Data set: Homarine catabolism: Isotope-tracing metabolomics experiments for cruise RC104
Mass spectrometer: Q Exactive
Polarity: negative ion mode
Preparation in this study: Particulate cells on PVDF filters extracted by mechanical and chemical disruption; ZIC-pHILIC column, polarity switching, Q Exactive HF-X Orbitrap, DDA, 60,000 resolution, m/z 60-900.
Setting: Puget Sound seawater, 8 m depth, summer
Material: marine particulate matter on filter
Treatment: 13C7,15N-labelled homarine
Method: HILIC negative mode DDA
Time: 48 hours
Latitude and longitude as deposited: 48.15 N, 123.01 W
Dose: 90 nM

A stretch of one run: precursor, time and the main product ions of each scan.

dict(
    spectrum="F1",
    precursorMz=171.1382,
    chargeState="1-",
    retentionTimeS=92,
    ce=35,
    mass=[65.0133, 89.0131, 96.9588, 105.0446, 127.0188, 127.0754, 127.1119, 129.0446, 130.0400, 144.0558, 152.9982, 171.1382],
    rel=[0.025, 0.013, 0.024, 0.014, 0.013, 0.015, 0.007, 0.009, 0.009, 0.018, 0.017, 1.000]
)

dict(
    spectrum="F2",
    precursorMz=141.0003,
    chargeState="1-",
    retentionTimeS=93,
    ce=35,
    mass=[63.9612, 72.0181, 74.9925, 93.1202, 93.9486, 100.0281, 114.0090, 141.0005],
    rel=[0.577, 0.079, 1.000, 0.082, 0.084, 0.085, 0.086, 0.546]
)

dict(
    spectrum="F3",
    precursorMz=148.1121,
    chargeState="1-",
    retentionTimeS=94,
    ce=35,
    mass=[59.9519, 65.0133, 79.9561, 82.0398, 92.0493, 106.0399, 146.0965, 148.1122],
    rel=[0.118, 0.226, 0.374, 0.147, 0.544, 0.282, 0.551, 1.000]
)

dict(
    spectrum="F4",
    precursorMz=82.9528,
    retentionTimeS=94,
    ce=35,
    mass=[66.9580, 82.9529],
    rel=[0.051, 1.000]
)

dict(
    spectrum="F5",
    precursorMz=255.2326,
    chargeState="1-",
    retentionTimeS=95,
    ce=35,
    mass=[167.0316, 213.1486, 255.2327],
    rel=[0.011, 0.007, 1.000]
)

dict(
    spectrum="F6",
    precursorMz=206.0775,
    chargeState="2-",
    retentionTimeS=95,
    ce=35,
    mass=[56.9945, 59.0125, 79.9561, 80.9639, 95.9511, 96.9588, 97.0282, 98.0316, 123.9009, 125.8986, 135.0804, 148.9904, 166.0534, 176.9855, 206.0780, 216.8763],
    rel=[0.022, 0.022, 0.566, 0.088, 0.050, 1.000, 0.371, 0.021, 0.023, 0.029, 0.021, 0.028, 0.383, 0.400, 0.054, 0.052]
)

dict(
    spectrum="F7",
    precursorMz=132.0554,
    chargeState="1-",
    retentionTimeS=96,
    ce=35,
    mass=[50.0024, 65.0132, 67.0289, 77.0133, 81.0445, 91.0289, 93.0000, 105.0445, 132.0556],
    rel=[0.057, 0.149, 0.807, 0.096, 0.184, 1.000, 0.105, 0.266, 0.928]
)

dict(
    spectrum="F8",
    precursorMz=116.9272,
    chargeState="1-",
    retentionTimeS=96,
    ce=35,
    mass=[50.9581, 65.0134, 73.0283, 78.8762, 78.9638, 90.0085, 99.9245, 116.9273],
    rel=[0.005, 0.007, 0.013, 0.007, 0.007, 0.025, 0.214, 1.000]
)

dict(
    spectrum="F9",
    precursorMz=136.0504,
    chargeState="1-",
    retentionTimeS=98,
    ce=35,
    mass=[63.8947, 63.9612, 65.0132, 67.0288, 68.0486, 68.9102, 68.9191, 68.9311, 69.0325, 71.9492, 71.9764, 95.0237, 96.0314, 99.0897, 109.0395, 118.0399, 136.0508],
    rel=[0.299, 0.333, 0.404, 0.285, 0.181, 0.285, 0.207, 0.215, 0.187, 0.229, 0.248, 0.255, 0.301, 0.195, 0.204, 0.435, 1.000]
)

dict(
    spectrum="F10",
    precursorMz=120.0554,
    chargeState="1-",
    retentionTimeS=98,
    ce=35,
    mass=[61.9871, 63.8884, 65.0132, 78.8927, 79.0289, 79.9560, 120.0556],
    rel=[0.022, 0.018, 0.026, 0.017, 0.047, 0.020, 1.000]
)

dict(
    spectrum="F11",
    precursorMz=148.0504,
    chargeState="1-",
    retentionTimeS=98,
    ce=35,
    mass=[50.0519, 65.0133, 70.0178, 79.9559, 92.0494, 104.9245, 106.0396, 138.1390, 146.0965, 148.0507],
    rel=[0.119, 0.313, 0.144, 0.157, 0.485, 0.150, 0.233, 0.147, 0.674, 1.000]
)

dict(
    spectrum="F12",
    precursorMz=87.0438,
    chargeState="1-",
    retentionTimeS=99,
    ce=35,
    mass=[50.6830, 55.5302, 60.5067, 69.7387, 70.1047, 70.9592, 72.2127, 72.2645, 73.7483, 87.0439],
    rel=[0.036, 0.043, 0.037, 0.038, 0.035, 0.041, 0.042, 0.038, 0.038, 1.000]
)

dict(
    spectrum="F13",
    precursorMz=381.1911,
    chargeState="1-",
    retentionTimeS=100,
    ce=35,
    mass=[56.0097, 59.0126, 69.0333, 69.9084, 72.9919, 83.0489, 85.0281, 95.0489, 101.0566, 109.0649, 111.0434, 133.0645, 149.0961, 151.0752, 183.0056, 195.0744, 362.7811, 381.1926],
    rel=[0.172, 0.333, 0.302, 0.189, 1.000, 0.247, 0.207, 0.219, 0.199, 0.323, 0.190, 0.199, 0.218, 0.201, 0.488, 0.179, 0.175, 0.765]
)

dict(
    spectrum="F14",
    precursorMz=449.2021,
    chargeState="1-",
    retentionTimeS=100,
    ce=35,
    mass=[81.0333, 83.0490, 127.0389, 145.0496, 233.1027, 449.2027],
    rel=[0.178, 1.000, 0.066, 0.057, 0.311, 0.137]
)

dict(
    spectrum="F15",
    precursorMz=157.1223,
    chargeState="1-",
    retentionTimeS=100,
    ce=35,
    mass=[78.9722, 90.9701, 92.0494, 93.0527, 130.0398, 157.1225],
    rel=[0.006, 0.013, 0.032, 0.049, 0.015, 1.000]
)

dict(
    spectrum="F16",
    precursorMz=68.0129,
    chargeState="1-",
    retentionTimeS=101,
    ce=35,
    mass=[50.0024, 51.6677, 51.7183, 53.6383, 60.9514, 64.2588, 65.9972, 66.2397, 66.3020, 68.0129],
    rel=[0.363, 0.011, 0.011, 0.011, 0.011, 0.011, 0.039, 0.011, 0.012, 1.000]
)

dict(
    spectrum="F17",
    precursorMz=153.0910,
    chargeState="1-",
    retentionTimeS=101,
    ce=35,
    mass=[56.0178, 59.9841, 69.0072, 69.0333, 78.9577, 84.0205, 85.0282, 96.9588, 109.0281, 109.0647, 122.9750, 125.0961, 153.0911],
    rel=[0.051, 0.087, 0.044, 0.055, 0.115, 0.093, 0.096, 0.155, 0.056, 0.109, 0.048, 0.160, 1.000]
)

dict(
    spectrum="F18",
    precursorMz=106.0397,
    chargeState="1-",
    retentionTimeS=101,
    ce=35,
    mass=[64.0180, 65.0133, 79.0289, 106.0398],
    rel=[0.106, 0.154, 0.009, 1.000]
)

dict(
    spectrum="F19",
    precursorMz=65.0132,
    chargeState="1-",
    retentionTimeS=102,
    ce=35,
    mass=[63.9612, 64.0055, 64.9690, 65.0133],
    rel=[0.007, 0.020, 0.016, 1.000]
)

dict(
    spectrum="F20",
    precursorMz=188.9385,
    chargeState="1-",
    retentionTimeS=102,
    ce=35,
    mass=[56.9945, 59.9840, 65.0133, 79.9562, 82.9529, 83.0489, 106.0398, 145.0401, 147.0665, 161.0963, 162.0665, 162.9586, 168.9765, 188.9386],
    rel=[0.979, 0.148, 0.024, 0.024, 0.290, 0.027, 0.038, 0.021, 0.045, 0.022, 0.021, 0.036, 0.042, 1.000]
)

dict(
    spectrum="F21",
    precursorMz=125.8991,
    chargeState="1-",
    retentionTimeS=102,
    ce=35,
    mass=[69.5320, 84.0117, 84.1028, 91.7938, 99.3245, 121.5132, 123.6701, 125.8986],
    rel=[0.018, 0.017, 0.016, 0.018, 0.016, 0.016, 0.018, 1.000]
)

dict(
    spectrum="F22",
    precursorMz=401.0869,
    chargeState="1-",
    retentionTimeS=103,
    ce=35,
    mass=[59.0126, 79.9561, 82.9529, 121.0283, 146.1213, 181.0651, 188.9386, 206.9493, 225.0553, 294.9036, 312.9148, 313.0717, 356.9041, 357.0617, 361.0156, 365.1983, 381.0215, 401.0876],
    rel=[0.035, 0.033, 0.064, 1.000, 0.029, 0.081, 0.344, 0.126, 0.096, 0.133, 0.077, 0.396, 0.058, 0.109, 0.041, 0.043, 0.027, 0.453]
)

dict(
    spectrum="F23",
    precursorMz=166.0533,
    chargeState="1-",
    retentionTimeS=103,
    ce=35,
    mass=[79.9561, 80.9639, 166.0534],
    rel=[0.465, 0.036, 1.000]
)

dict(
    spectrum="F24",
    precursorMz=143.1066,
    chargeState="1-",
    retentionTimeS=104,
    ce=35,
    mass=[72.0666, 76.9901, 99.9245, 126.9798, 143.1067],
    rel=[0.011, 0.021, 0.035, 0.011, 1.000]
)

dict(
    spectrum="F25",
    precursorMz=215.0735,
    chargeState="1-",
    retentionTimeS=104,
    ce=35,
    mass=[59.0126, 65.9570, 66.9648, 78.9176, 92.0493, 93.0526, 105.0545, 109.0282, 125.0960, 138.0386, 142.9962, 143.9996, 144.0081, 147.0998, 149.1154, 159.0107, 170.9442, 215.0735],
    rel=[0.062, 0.114, 0.216, 0.035, 0.027, 0.041, 0.171, 0.069, 0.205, 0.030, 0.037, 0.050, 0.039, 0.090, 0.127, 0.021, 0.031, 1.000]
)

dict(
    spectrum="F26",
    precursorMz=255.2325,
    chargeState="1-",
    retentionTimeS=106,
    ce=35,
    mass=[167.0317, 255.2328],
    rel=[0.008, 1.000]
)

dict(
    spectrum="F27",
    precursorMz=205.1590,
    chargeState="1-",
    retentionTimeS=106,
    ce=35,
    mass=[56.9945, 59.0125, 59.9840, 79.9561, 96.9589, 97.0282, 107.0351, 141.0099, 161.0234, 161.0595, 161.0961, 166.0533, 176.9852, 189.1277, 205.1591],
    rel=[0.059, 0.005, 0.012, 0.026, 0.029, 0.010, 0.007, 0.005, 0.008, 0.008, 0.012, 0.025, 0.012, 0.010, 1.000]
)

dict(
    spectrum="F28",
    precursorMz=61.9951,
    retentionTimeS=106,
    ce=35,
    mass=[60.9919, 61.9871, 61.9952],
    rel=[0.009, 1.000, 0.507]
)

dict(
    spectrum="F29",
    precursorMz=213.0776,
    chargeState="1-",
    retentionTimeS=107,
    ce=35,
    mass=[63.9612, 64.9690, 65.9684, 66.9649, 92.0494, 93.0527, 136.0427, 137.0462, 141.0006, 142.0042, 146.0964, 147.0999, 148.1124, 149.1155, 156.0116, 157.0153, 213.0780],
    rel=[0.091, 0.197, 0.016, 0.007, 0.027, 0.031, 0.024, 0.017, 0.038, 0.046, 0.012, 0.072, 0.013, 0.122, 0.016, 0.016, 1.000]
)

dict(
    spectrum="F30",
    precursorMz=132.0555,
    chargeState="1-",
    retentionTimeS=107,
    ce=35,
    mass=[62.9199, 65.0133, 67.0289, 77.0132, 81.0446, 91.0289, 93.0001, 105.0446, 105.9395, 117.8934, 132.0556],
    rel=[0.069, 0.151, 0.660, 0.169, 0.223, 1.000, 0.150, 0.279, 0.070, 0.070, 0.634]
)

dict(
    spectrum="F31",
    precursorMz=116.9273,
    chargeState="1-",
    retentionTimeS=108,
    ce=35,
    mass=[64.9868, 71.0411, 73.0282, 76.9150, 90.0084, 99.9245, 116.9273],
    rel=[0.006, 0.006, 0.023, 0.006, 0.021, 0.189, 1.000]
)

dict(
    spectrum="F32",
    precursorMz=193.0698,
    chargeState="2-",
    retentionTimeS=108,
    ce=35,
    mass=[59.0126, 79.9561, 80.9638, 83.0490, 84.9499, 95.0489, 95.9511, 96.9588, 97.0282, 109.0282, 121.0283, 121.0646, 123.0440, 149.0232, 149.0597, 149.0959, 176.9855, 193.0701],
    rel=[0.089, 0.618, 0.178, 0.062, 0.057, 0.136, 0.067, 1.000, 0.307, 0.059, 0.733, 0.059, 0.048, 0.140, 0.134, 0.135, 0.269, 0.052]
)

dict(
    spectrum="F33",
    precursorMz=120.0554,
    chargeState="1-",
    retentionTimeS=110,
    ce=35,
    mass=[65.0132, 65.9972, 70.9281, 71.9159, 79.0289, 93.0083, 93.0444, 109.9777, 120.0555],
    rel=[0.029, 0.017, 0.012, 0.014, 0.039, 0.018, 0.017, 0.013, 1.000]
)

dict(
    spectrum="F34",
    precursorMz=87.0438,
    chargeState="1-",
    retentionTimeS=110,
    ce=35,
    mass=[58.9757, 87.0439],
    rel=[0.039, 1.000]
)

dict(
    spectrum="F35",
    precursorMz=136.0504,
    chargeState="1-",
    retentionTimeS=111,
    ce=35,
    mass=[63.9612, 65.0132, 65.9973, 66.0283, 136.0509],
    rel=[0.472, 0.683, 0.668, 0.381, 1.000]
)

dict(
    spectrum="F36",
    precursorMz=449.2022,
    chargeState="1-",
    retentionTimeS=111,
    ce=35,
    mass=[81.0333, 83.0489, 127.0389, 145.0496, 233.1026, 449.2025],
    rel=[0.183, 1.000, 0.047, 0.087, 0.336, 0.135]
)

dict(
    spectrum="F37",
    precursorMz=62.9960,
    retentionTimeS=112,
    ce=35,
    mass=[62.9961],
    rel=[1.000]
)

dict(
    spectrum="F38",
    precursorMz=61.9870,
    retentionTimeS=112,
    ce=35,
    mass=[60.9919, 61.9872, 61.9952],
    rel=[0.010, 1.000, 0.539]
)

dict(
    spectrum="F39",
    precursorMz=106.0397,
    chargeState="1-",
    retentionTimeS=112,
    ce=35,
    mass=[64.0180, 65.0133, 79.0289, 106.0398],
    rel=[0.124, 0.157, 0.011, 1.000]
)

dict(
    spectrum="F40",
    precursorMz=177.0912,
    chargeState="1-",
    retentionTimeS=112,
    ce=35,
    mass=[65.0132, 73.0282, 78.9175, 79.9561, 80.9639, 82.0398, 97.0282, 107.0853, 118.0401, 133.0645, 133.1014, 135.0554, 136.0508, 158.9817, 177.0912],
    rel=[0.020, 0.031, 0.036, 0.074, 0.039, 0.020, 0.226, 0.020, 0.022, 0.028, 0.023, 0.024, 0.015, 0.016, 1.000]
)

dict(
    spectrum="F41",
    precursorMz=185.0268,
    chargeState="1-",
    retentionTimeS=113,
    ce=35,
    mass=[79.9561, 121.0647, 170.0034, 185.0269],
    rel=[0.083, 0.062, 0.048, 1.000]
)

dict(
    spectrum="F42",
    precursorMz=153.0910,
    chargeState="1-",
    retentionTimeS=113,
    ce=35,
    mass=[75.0062, 78.9576, 79.9561, 81.0333, 84.0205, 85.0282, 96.9588, 97.0283, 107.0491, 109.0646, 111.9900, 125.0962, 135.0803, 153.0911],
    rel=[0.022, 0.038, 0.032, 0.035, 0.036, 0.066, 1.000, 0.027, 0.021, 0.105, 0.023, 0.040, 0.054, 0.649]
)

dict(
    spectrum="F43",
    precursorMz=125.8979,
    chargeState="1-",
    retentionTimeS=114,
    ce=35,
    mass=[50.0819, 72.1510, 78.8538, 79.7349, 80.3291, 122.3299, 122.9681, 125.8986],
    rel=[0.016, 0.018, 0.020, 0.017, 0.015, 0.016, 0.017, 1.000]
)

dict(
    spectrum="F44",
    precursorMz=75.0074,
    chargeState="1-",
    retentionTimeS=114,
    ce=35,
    mass=[51.3275, 59.9660, 63.3225, 65.9698, 68.7446, 68.8620, 75.0075],
    rel=[0.040, 0.186, 0.040, 0.041, 0.032, 0.049, 1.000]
)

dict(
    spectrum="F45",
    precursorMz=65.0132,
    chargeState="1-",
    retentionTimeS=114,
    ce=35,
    mass=[64.0054, 64.9690, 65.0132],
    rel=[0.026, 0.010, 1.000]
)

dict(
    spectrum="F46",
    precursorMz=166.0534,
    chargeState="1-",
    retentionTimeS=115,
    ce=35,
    mass=[79.9561, 80.9639, 166.0534],
    rel=[0.451, 0.037, 1.000]
)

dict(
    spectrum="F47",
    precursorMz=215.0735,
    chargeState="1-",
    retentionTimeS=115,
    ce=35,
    mass=[59.0126, 65.9570, 66.9648, 78.9176, 92.0493, 93.0527, 105.0545, 109.0283, 125.0961, 138.0386, 142.9965, 143.9999, 144.0079, 147.0999, 149.1154, 158.0073, 159.0107, 215.0735],
    rel=[0.030, 0.122, 0.208, 0.027, 0.022, 0.036, 0.071, 0.025, 0.070, 0.026, 0.037, 0.044, 0.048, 0.080, 0.132, 0.020, 0.022, 1.000]
)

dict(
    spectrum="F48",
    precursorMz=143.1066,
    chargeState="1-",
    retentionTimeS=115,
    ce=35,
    mass=[51.0017, 53.0189, 76.9899, 99.9245, 116.0240, 143.1067],
    rel=[0.010, 0.010, 0.013, 0.046, 0.013, 1.000]
)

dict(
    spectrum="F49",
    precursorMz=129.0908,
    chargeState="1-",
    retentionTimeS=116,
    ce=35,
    mass=[50.0354, 65.0133, 103.9898, 129.0910],
    rel=[0.020, 0.035, 0.027, 1.000]
)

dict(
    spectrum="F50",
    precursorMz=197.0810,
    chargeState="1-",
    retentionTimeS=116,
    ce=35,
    mass=[59.0126, 74.9927, 95.0488, 135.0801, 140.9646, 143.0352, 153.0911, 153.1274, 197.0813],
    rel=[0.030, 0.027, 0.020, 0.023, 0.021, 0.022, 1.000, 0.033, 0.596]
)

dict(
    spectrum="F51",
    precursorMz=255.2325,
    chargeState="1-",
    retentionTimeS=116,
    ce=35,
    mass=[255.0330, 255.1599, 255.2326],
    rel=[0.020, 0.006, 1.000]
)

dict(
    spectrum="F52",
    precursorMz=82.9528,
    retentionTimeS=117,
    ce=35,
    mass=[66.9580, 82.9529],
    rel=[0.051, 1.000]
)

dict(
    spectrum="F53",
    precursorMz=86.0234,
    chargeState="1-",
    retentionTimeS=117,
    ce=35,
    mass=[78.9211, 78.9924, 86.0235],
    rel=[0.129, 0.122, 1.000]
)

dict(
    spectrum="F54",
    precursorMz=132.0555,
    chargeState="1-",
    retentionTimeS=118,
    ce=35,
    mass=[50.0024, 64.0180, 65.0133, 67.0289, 74.0439, 77.0134, 81.0446, 84.0360, 90.0335, 91.0289, 93.0001, 105.0445, 132.0556],
    rel=[0.047, 0.053, 0.086, 0.541, 0.049, 0.064, 0.180, 0.040, 0.037, 1.000, 0.051, 0.264, 0.831]
)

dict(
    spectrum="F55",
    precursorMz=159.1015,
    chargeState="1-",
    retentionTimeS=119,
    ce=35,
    mass=[59.0126, 65.0133, 75.0039, 78.9176, 87.0439, 93.0000, 93.0526, 95.0102, 106.0399, 113.0959, 115.0753, 117.0447, 118.0399, 118.9408, 132.0558, 133.0094, 139.0001, 159.1017],
    rel=[0.578, 0.256, 0.135, 1.000, 0.086, 0.196, 0.115, 0.177, 0.160, 0.551, 0.093, 0.070, 0.114, 0.260, 0.269, 0.195, 0.076, 0.599]
)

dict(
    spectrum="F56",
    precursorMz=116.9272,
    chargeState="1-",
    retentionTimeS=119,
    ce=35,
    mass=[52.0333, 57.0334, 71.0491, 73.0282, 90.0086, 99.9246, 116.9274],
    rel=[0.006, 0.013, 0.008, 0.018, 0.020, 0.211, 1.000]
)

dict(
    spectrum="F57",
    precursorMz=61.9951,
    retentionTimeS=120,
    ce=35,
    mass=[60.9919, 61.9871, 61.9952],
    rel=[0.008, 1.000, 0.535]
)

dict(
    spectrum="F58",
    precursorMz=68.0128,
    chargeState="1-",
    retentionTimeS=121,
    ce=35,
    mass=[50.0024, 50.7482, 55.1258, 55.4571, 57.6674, 59.3704, 65.3999, 65.9973, 68.0129],
    rel=[0.405, 0.011, 0.011, 0.013, 0.012, 0.010, 0.011, 0.034, 1.000]
)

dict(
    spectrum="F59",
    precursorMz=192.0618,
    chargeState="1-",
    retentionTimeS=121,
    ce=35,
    mass=[72.0810, 79.9561, 84.9500, 91.9996, 96.9588, 97.0282, 117.9765, 121.0284, 127.0145, 130.8551, 149.0232, 166.0533, 176.9855, 192.0653],
    rel=[0.167, 0.991, 0.241, 0.172, 1.000, 0.999, 0.196, 0.391, 0.166, 0.160, 0.193, 0.216, 0.943, 0.222]
)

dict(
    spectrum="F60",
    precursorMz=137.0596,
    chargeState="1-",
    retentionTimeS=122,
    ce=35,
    mass=[58.9680, 65.9973, 79.9561, 93.0333, 108.0205, 137.0599],
    rel=[0.246, 0.545, 1.000, 0.552, 0.660, 0.656]
)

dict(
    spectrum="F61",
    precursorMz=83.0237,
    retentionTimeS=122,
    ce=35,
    mass=[66.9580, 81.0333, 83.0238],
    rel=[0.465, 0.545, 1.000]
)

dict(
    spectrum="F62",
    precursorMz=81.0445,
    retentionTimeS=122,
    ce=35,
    mass=[64.0180, 65.0133, 78.9307, 81.0445],
    rel=[0.054, 0.184, 0.006, 1.000]
)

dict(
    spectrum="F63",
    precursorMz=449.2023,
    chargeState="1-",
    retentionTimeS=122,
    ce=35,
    mass=[81.0333, 83.0490, 127.0389, 145.0496, 233.1026, 449.2027],
    rel=[0.164, 1.000, 0.044, 0.097, 0.323, 0.141]
)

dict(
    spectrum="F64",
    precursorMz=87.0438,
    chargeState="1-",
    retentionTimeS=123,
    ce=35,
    mass=[50.0646, 63.0546, 68.9904, 87.0439],
    rel=[0.037, 0.037, 0.047, 1.000]
)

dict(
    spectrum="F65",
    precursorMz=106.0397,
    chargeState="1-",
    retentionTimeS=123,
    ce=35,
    mass=[59.9953, 64.0180, 65.0133, 79.0289, 106.0398],
    rel=[0.009, 0.128, 0.148, 0.006, 1.000]
)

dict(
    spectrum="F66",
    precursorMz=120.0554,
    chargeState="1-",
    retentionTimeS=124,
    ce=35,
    mass=[59.9283, 65.0132, 65.9973, 69.0974, 69.0995, 79.0288, 120.0555],
    rel=[0.020, 0.025, 0.020, 0.018, 0.018, 0.040, 1.000]
)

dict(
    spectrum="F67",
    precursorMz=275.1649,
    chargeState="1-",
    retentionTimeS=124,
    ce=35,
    mass=[59.0125, 60.8895, 79.9561, 80.9639, 97.0646, 110.9768, 123.0804, 123.1651, 125.0961, 143.9587, 187.0970, 213.0910, 213.1275, 224.1419, 231.1388, 257.1187, 275.1656],
    rel=[0.016, 0.015, 0.070, 0.024, 0.034, 0.014, 0.017, 0.014, 0.130, 0.012, 0.018, 0.016, 0.017, 0.016, 0.025, 0.017, 1.000]
)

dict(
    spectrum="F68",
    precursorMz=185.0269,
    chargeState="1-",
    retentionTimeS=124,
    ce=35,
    mass=[79.9561, 121.0647, 170.0034, 185.0270],
    rel=[0.100, 0.071, 0.014, 1.000]
)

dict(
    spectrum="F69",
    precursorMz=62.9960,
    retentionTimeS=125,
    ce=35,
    mass=[62.9961],
    rel=[1.000]
)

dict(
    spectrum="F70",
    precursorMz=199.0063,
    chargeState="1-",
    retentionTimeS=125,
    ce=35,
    mass=[79.9561, 87.0075, 93.0333, 108.0204, 135.0440, 137.0961, 155.1068, 171.0111, 181.1226, 199.0064],
    rel=[0.027, 0.007, 0.029, 0.008, 0.339, 0.013, 0.019, 0.007, 0.019, 1.000]
)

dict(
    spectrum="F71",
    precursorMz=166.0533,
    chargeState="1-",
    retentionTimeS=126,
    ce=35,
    mass=[79.9561, 80.9639, 166.0534],
    rel=[0.468, 0.032, 1.000]
)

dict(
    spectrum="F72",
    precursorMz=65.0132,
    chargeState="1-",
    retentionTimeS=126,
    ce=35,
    mass=[63.9612, 64.0055, 64.9689, 65.0133],
    rel=[0.007, 0.020, 0.010, 1.000]
)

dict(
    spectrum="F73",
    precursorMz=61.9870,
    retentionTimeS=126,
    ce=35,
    mass=[60.9919, 61.9871, 61.9952],
    rel=[0.009, 1.000, 0.545]
)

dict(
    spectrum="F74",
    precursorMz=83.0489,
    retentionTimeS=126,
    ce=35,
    mass=[66.9580, 81.0334, 83.0490],
    rel=[0.690, 1.000, 0.423]
)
